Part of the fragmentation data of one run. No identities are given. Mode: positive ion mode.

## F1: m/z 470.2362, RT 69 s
129.0673:39 136.0585:51 141.1016:57 147.0782:76 155.0799:58 169.0961:58 171.0782:49 187.1051:65 197.0999:42 280.1044:38 327.1686:41 339.1622:48 361.6828:63 389.1427:44 397.1788:46 427.2405:100 455.2306:87 456.2222:53

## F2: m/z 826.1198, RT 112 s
188.0709:49 189.0750:8 250.1189:7 274.1087:7 408.2255:8 448.1190:7 450.5306:7 462.1602:6 497.9431:9 540.0100:6 541.0018:6 595.4515:6 597.0206:7 602.3621:7 607.0776:7 622.0267:100 623.0283:22 624.0200:11

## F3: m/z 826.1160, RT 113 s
146.0609:6 155.0345:3 159.0922:5 188.0706:39 189.0801:4 205.0969:20 292.1104:4 345.0641:3 350.1731:3 467.2840:3 540.0023:10 557.1106:4 570.4552:3 606.6682:4 622.0269:100 623.0351:12 624.0305:9 657.3561:4

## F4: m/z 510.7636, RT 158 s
86.0938:13 116.0707:13 129.1035:30 159.0877:17 185.0916:12 188.0711:100 197.1258:15 197.1606:12 205.0957:14 211.1413:25 230.1463:22 248.1175:12 263.1337:16 267.1048:14 330.1591:18 354.0897:12 431.2112:12 446.2587:12

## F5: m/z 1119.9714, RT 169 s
149.0241:11 270.1460:12 302.1498:12 329.1007:11 528.2745:15 534.1371:15 617.7889:11 816.7988:12 830.8779:12 860.2092:14 964.4407:14 983.5221:100 984.5320:39 985.5288:22 1070.9784:11 1071.4960:11 1117.5194:11 1119.9674:62

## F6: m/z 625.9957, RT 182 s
477.9927:4 540.0094:5 541.0160:6 622.0308:23 623.0321:100 624.0298:11

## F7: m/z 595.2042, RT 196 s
86.0961:11 129.0523:15 153.0182:31 191.0350:6 192.9684:6 200.0797:8 228.1080:9 263.0597:12 287.0898:100 288.0921:21 321.0332:6 342.9030:7 347.1692:7 400.1097:6 402.1733:7 417.3117:8 433.0064:7 559.3438:7

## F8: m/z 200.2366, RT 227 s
80.9451:8 91.0503:12 92.0608:8 101.9478:8 115.9734:10 116.1433:17 117.1408:10 117.9377:8 120.9576:8 140.9191:8 147.0598:14 157.9620:12 158.9713:9 168.9049:8 170.0984:9 174.9708:15 184.0708:10 200.2385:100

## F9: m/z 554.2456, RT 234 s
112.0532:4 151.9783:4 210.1221:5 228.1297:4 231.1329:4 253.1782:5 259.0845:4 284.0035:4 284.2016:4 299.0013:5 369.2374:3 388.8884:3 434.8638:4 518.2313:6 519.2217:4 536.2301:14 537.2457:7 554.2448:100

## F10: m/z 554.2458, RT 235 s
110.0795:2 128.9549:2 185.0160:2 197.1383:2 231.1341:3 282.2201:2 334.8620:2 356.2393:2 365.1588:2 431.0868:2 500.2270:2 502.2272:2 505.0738:2 518.2174:4 536.2378:13 537.2296:5 539.2305:2 554.2458:100

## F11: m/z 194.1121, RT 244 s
81.0671:5 99.0020:7 102.9668:6 107.0492:64 107.0752:8 108.0535:8 109.0991:6 110.0081:7 135.0438:100 136.0469:7 141.1408:6 142.0772:8 147.0991:9 194.1159:7

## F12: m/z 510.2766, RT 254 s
128.9563:13 174.0915:10 198.9422:10 264.8761:9 267.1156:10 278.0971:15 288.9250:11 300.1239:10 308.9114:10 348.1618:15 415.1950:11 419.2398:11 439.9255:10 448.8255:10 456.2503:19 462.7695:12 490.2087:10 510.2814:100

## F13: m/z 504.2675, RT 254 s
189.1242:76 200.9341:56 213.9722:53 237.1079:60 241.0060:52 252.1419:82 266.9202:77 294.8756:53 358.8367:95 375.0014:47 380.8111:47 394.8554:52 410.3593:100 443.2724:76 445.2591:48 477.9763:73 486.2612:97 487.2534:71

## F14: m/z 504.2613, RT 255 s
84.9591:8 120.0796:9 132.9294:8 152.8920:7 161.0183:9 166.9480:9 186.9218:9 246.1022:8 303.1128:8 332.2317:7 333.9393:10 358.8071:9 424.2541:8 436.7114:10 456.1950:7 468.2490:10 486.2543:12 504.2625:100

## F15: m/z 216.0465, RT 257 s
84.9603:10 95.0516:9 115.0030:8 140.9171:9 154.0687:8 158.9293:15 161.0453:13 165.9297:10 171.0270:7 187.0201:8 187.1103:8 188.0581:8 189.0341:8 200.9761:8 201.0222:32 203.0242:8 208.9102:8 216.0462:100

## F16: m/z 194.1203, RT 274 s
82.9349:6 83.0477:6 89.0389:10 107.0490:47 109.9937:6 135.0448:100 136.0495:13 148.8945:8 159.0094:10 170.9668:8 180.9110:5

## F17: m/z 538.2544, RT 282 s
128.9538:20 171.1487:11 175.0318:8 183.0763:7 200.9460:8 232.9060:10 248.1279:9 297.1087:8 312.8320:15 317.0668:10 326.8729:10 327.8717:8 401.0024:12 414.0898:8 498.5553:36 520.2303:18 520.2679:11 538.2493:100

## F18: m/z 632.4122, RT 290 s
337.2521:5 355.2631:100 356.2675:27 357.2681:4 373.2749:18 374.2771:7 431.2774:20 432.2828:4 447.2401:13 448.2449:5 465.2545:26 466.2547:6 483.2638:5

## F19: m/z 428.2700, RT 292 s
145.1010:3 159.1161:4 213.1647:6 245.1539:9 319.2410:3 337.2515:5 355.2630:100 356.2667:21 357.2685:4 373.2737:5 411.2224:4

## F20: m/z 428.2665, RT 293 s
159.1160:4 161.1328:3 199.1477:3 213.1638:6 245.1539:5 259.1690:4 355.2633:100 356.2661:28 357.2649:4 373.2716:8 411.2224:3

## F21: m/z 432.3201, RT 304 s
86.0975:43 90.9793:100 104.0562:52 123.1211:56 134.1042:38 161.1324:55 186.9491:42 198.9922:43 211.0732:49 211.1400:44 222.9123:42 237.9994:38 245.1960:43 294.8966:43 344.8832:52 414.2983:54 415.3139:35 425.0020:65

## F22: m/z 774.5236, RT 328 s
90.9756:10 216.9215:5 226.9471:21 261.0826:5 276.9336:4 288.9133:10 335.1746:4 412.1862:4 437.1907:100 438.1695:7 438.2062:12 458.8492:4 502.8457:4 540.2177:5 576.7172:4 615.3181:4 651.2192:4 664.7986:4

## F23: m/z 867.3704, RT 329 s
136.0743:11 167.1190:6 217.1317:9 233.1342:7 242.1152:5 343.1814:6 436.1642:6 437.2000:9 445.7511:7 453.1634:100 453.2420:5 454.1328:9 454.1728:22 455.1675:14 456.8777:5 671.1075:6 737.4404:6 809.3317:5

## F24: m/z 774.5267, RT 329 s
157.0844:8 158.9666:7 175.0380:6 184.1471:8 226.9509:27 232.9162:7 246.1653:8 334.8658:7 355.0634:6 368.8781:19 392.1198:7 437.1979:100 438.1977:44 442.2057:8 514.8264:7 562.8041:6 578.7967:8 639.4005:6

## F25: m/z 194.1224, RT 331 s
84.9376:3 92.0488:5 107.0492:40 108.0526:10 110.9767:5 128.9512:5 135.0439:100 136.0485:23 137.1311:4 144.9930:4 149.0628:5 156.9827:6 163.0373:4 178.9350:6

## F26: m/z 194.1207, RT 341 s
79.0560:5 95.0471:7 97.9910:8 105.0674:6 107.0468:42 107.9517:8 119.0863:7 135.0432:100

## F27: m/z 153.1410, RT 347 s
82.0679:12 96.0814:14 98.0845:7 110.0609:7 111.0917:8 112.1031:8 125.1065:6 151.0624:6 153.1382:100

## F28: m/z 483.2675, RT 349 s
80.9511:10 116.9352:9 118.9946:7 123.0814:8 128.9530:6 149.1366:8 206.9325:8 227.2275:10 232.0307:6 280.8958:12 330.0743:9 398.8724:8 431.2462:10 437.2628:100 438.2620:44 441.3748:9 455.2787:8 456.2305:9

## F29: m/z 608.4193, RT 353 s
161.1328:4 247.1711:4 261.1847:3 275.2001:4 339.2697:3 357.2780:100 358.2804:23 394.2598:3 403.2652:5 412.2740:5 431.2462:14 432.2521:4 449.2573:22 450.2602:5 467.2703:10

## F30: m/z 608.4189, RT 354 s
215.1821:6 221.1508:4 243.2085:6 247.1648:5 339.2650:5 357.2785:100 358.2828:31 359.2903:6 394.2587:3 394.7656:5 403.2728:4 412.2705:6 431.2468:25 449.2581:21 450.2582:7 467.2710:11 599.4116:4 608.4154:8

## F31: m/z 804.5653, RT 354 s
415.2815:100 416.2856:16 433.2922:16 434.2951:3

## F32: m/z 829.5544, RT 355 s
357.2758:4 415.2828:8 437.1925:24 437.2628:100 438.2662:28 439.2782:6 455.2697:5 829.5544:9

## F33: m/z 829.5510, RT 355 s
184.0736:3 415.2810:7 416.2859:4 437.1943:34 437.2628:100 438.1984:7 438.2658:32 439.2710:3 455.2784:4

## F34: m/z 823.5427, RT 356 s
357.2809:14 415.2839:25 416.2882:11 429.2361:9 431.2587:39 432.2507:13 437.1708:8 437.2024:10 437.2629:63 438.2664:13 447.2472:8 449.2579:33 450.2608:17 467.2675:23 600.8790:8 618.8936:14 627.3906:22 823.5386:100

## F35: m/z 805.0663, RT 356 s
415.2814:100 416.2848:20 433.2908:16 434.2957:3

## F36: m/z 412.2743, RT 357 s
107.0839:12 109.1029:7 119.0852:10 121.1023:10 135.1117:9 147.1155:9 149.1296:8 175.1500:6 207.1375:6 208.1436:6 209.1550:9 221.1567:11 247.1720:9 261.1808:10 339.2704:11 357.2774:100 358.2809:39 395.2245:12

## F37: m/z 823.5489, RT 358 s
357.2716:10 415.2833:29 416.2880:10 431.2529:79 432.2514:12 432.2751:11 434.3075:8 437.1989:22 437.2652:95 449.2560:40 450.2647:31 451.2716:8 455.2625:9 467.2653:36 468.2740:20 618.3798:18 627.3893:19 823.5390:100

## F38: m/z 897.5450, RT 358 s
227.1864:7 343.1161:5 415.2803:8 416.2864:5 418.2107:6 437.2622:18 438.2766:14 444.2573:8 467.2708:7 500.2520:7 573.2403:9 602.8751:5 847.5107:6 851.4263:7 851.5340:100 852.5404:34 853.5388:15 854.5396:7

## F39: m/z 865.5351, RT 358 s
80.9482:17 99.9898:7 171.1067:6 437.2632:20 438.2543:12 453.1721:6 473.2389:100 473.9255:6 474.2439:33 475.2340:39 505.2436:9 533.2769:6 573.2407:8 631.9988:6 632.8932:6 636.3692:6 719.3674:6 861.4914:6

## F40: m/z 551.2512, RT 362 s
159.1134:5 162.9092:6 232.9172:6 235.1258:5 257.2699:5 358.8619:5 390.8431:5 420.2806:6 437.2632:100 438.0227:7 438.2678:30 457.1791:5 479.2921:5 489.2563:5 505.2580:18 506.2575:11 510.4576:6 533.1763:6

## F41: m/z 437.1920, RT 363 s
107.0826:5 135.1171:7 140.9646:5 143.9770:9 145.0246:6 163.1452:5 181.0826:7 183.0775:6 222.9839:7 232.9114:6 253.0843:7 303.8854:5 321.9897:5 326.8594:6 364.8500:5 391.1755:10 418.1169:5 437.1927:100

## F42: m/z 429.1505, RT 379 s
90.9766:100 91.9827:13 133.1004:8 133.9820:11 158.9636:55 184.0746:8 185.1556:9 208.9409:5 224.2462:9 226.9512:19 232.1650:11 311.2921:59 364.1546:7 427.2478:8

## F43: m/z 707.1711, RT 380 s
117.9599:9 184.0729:100 185.0756:11 186.0814:10 200.9518:21 223.1001:9 226.9505:28 230.9687:10 232.9145:12 236.9198:10 250.1844:11 256.8835:8 290.0400:8 364.9666:9 374.9041:15 505.2601:10 511.9262:10 707.1730:83

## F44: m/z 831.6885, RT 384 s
120.9515:4 158.9633:6 184.0733:100 185.0769:11 200.9492:4 216.9408:17 226.9496:30 284.9365:4 338.3150:5 352.9112:9 378.9195:5 425.1735:4 522.8254:4 527.4359:4 617.6918:4 728.5476:4 746.4870:4 818.8237:4

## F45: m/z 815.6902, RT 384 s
158.9648:13 166.0642:3 184.0725:100 184.8943:4 185.0895:4 200.9512:10 216.9194:5 216.9483:4 226.9490:22 242.9385:5 336.8672:3 336.9106:3 337.9250:3 404.8438:3 612.8418:3 657.5992:4 730.9624:4 812.5213:3

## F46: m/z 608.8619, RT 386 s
104.0711:6 174.9617:5 200.9525:100 201.9583:5 226.9490:17 228.9434:6 260.9760:6 291.9377:5 333.1647:5 336.9279:15 353.0139:6 366.9933:7 377.2330:11 378.9147:6 456.2181:8 471.0726:7 546.3035:5 606.4489:6

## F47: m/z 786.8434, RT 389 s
158.9626:17 174.9541:21 184.0731:100 200.9487:37 226.9521:37 242.9404:13 309.8855:14 310.9251:35 336.9222:17 339.2897:13 374.8932:12 378.9164:32 476.3151:16 494.8978:11 602.8224:12 609.8022:11 703.3014:13 784.5588:12

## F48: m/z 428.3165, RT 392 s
83.0847:11 90.9761:100 132.9868:11 156.9901:6 158.9603:31 184.1491:10 184.8845:10 223.9236:13 226.9518:16 240.2309:8 243.2027:9 389.2750:11 426.0512:5

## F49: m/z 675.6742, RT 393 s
90.9771:17 128.9566:5 149.1348:7 158.9634:8 162.9529:5 200.9515:100 216.1079:7 223.2140:6 226.9517:9 268.9335:7 321.3194:18 322.3230:7 336.9276:22 338.3400:23 378.2438:5 479.2079:5 537.5405:6 673.8931:5

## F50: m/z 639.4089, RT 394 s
81.0705:11 123.9488:12 219.2192:10 227.0451:13 228.9587:13 233.0208:10 283.2550:8 284.8094:12 301.1377:11 306.8296:9 310.8529:9 310.9320:9 363.8559:10 523.3396:10 636.4448:10 637.3391:9 637.3986:21 639.4078:100

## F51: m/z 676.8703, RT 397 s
90.9761:12 130.1612:6 170.1508:6 184.8902:7 200.9522:100 219.0513:7 226.9514:11 243.8530:7 268.2542:6 310.9409:6 336.9266:33 338.3403:14 344.2101:6 404.8361:8 509.2758:6 533.7950:7 602.3463:8 659.0401:7

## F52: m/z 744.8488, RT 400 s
83.0632:6 186.0742:7 200.8556:6 200.9518:100 201.9552:6 226.9518:6 268.8622:11 336.8523:13 336.9247:19 346.1148:6 358.1874:6 404.9121:36 463.2343:7 516.3591:6 558.4823:6 589.1860:9 661.2414:6 742.4839:6

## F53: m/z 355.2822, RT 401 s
77.0046:13 78.9876:7 82.9453:13 96.9928:11 97.0437:7 103.0203:8 105.0054:8 113.0402:8 119.0545:7 133.0670:10 135.0492:11 142.9782:6 173.1293:12 177.0908:8 261.1852:12 299.2007:6 341.3575:9 355.2807:100

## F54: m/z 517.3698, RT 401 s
128.9545:7 175.0429:8 184.8898:16 188.9108:6 195.0978:6 242.8484:6 257.2510:6 264.8677:6 323.3187:6 346.7875:6 378.2411:8 394.9003:7 419.3214:6 437.0578:6 471.2919:6 514.5069:11 515.4020:7 517.3708:100

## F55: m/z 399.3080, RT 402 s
128.9542:4 175.1517:6 180.9032:8 184.0755:10 399.3042:100

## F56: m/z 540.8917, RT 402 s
88.0780:5 119.0513:4 158.9602:4 200.9521:100 202.9581:4 223.0757:4 230.2526:5 241.2746:6 256.2628:16 263.1595:4 283.2580:6 284.2941:10 285.2996:4 300.2600:4 311.2966:7 312.2950:5 336.9263:8 470.3097:5

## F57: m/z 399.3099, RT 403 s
128.9542:9 184.0734:8 184.8860:6 201.2050:9 257.9782:5 331.1939:5 383.1954:8 399.3069:100

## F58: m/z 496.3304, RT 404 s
90.9770:100 123.0419:16 151.0738:7 158.9638:52 200.9509:7 226.9512:81 227.9594:8 239.1617:7 244.8442:8 283.2646:13 314.1552:10 333.1201:8 384.7776:7 428.3218:7 478.3508:17 493.3153:9 494.3795:9 496.3322:34

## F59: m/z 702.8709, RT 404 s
90.9758:9 125.0007:7 158.9631:20 184.0739:97 185.0789:9 200.9522:14 226.9511:100 249.2635:5 262.8603:9 294.9389:9 299.0730:6 362.8579:6 377.9482:5 430.9167:8 438.1970:6 458.7870:7 568.2067:5 633.3404:7

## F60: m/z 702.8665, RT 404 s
86.0959:5 90.9786:8 125.0062:5 158.9625:41 184.0735:95 185.0781:12 200.9520:10 226.9498:100 231.0676:4 252.8777:5 278.0566:5 294.8652:9 306.1824:6 362.9227:23 393.1547:4 418.1562:5 460.2244:5 700.4642:4

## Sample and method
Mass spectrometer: maXis
Study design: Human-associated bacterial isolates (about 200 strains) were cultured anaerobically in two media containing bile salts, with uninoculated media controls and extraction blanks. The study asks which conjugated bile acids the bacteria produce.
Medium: fecal culture medium with bile salts
Time: 72 h anaerobic incubation
Run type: medium control
Extract: methanol
Method: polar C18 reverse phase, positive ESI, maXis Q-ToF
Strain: Propionibacterium acnes HL050PA2
Data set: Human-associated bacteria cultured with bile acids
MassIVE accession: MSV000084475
